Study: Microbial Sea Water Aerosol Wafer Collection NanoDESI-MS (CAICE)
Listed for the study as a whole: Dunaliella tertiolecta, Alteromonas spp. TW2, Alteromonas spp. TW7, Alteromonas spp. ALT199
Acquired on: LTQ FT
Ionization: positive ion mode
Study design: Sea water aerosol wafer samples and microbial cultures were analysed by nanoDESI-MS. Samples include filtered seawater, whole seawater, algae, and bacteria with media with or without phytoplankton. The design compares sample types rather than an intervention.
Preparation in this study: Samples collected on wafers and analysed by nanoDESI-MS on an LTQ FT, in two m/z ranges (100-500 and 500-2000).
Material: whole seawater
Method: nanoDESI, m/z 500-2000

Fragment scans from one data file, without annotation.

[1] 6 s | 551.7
1) 199.0 ... 447
2) 268.3 ... 502
3) 287.2 ... 1018
4) 298.4 ... 10000
5) 299.4 ... 1945
6) 331.2 ... 460
7) 425.2 ... 3528
8) 426.2 ... 641
9) 465.3 ... 1921
10) 466.3 ... 809
11) 533.4 ... 416

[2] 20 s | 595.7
1) 243.1 ... 1389
2) 287.1 ... 880
3) 331.2 ... 4292
4) 469.3 ... 10000
5) 470.3 ... 848
6) 509.3 ... 8076
7) 510.3 ... 3872
8) 551.4 ... 433
9) 577.4 ... 811

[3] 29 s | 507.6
1) 243.1 ... 1495
2) 268.3 ... 1094
3) 381.2 ... 10000
4) 382.3 ... 1525
5) 421.3 ... 3396
6) 422.2 ... 690
7) 489.3 ... 1366
8) 490.4 ... 353

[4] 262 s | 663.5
1) 551.2 ... 3162
2) 552.3 ... 297
3) 607.2 ... 10000
4) 608.3 ... 1295

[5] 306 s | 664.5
1) 551.3 ... 2311
2) 552.3 ... 1913
3) 607.3 ... 10000
4) 608.3 ... 7100

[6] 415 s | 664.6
1) 551.3 ... 1887
2) 552.3 ... 1862
3) 607.2 ... 10000
4) 608.3 ... 6890
5) 609.4 ... 434
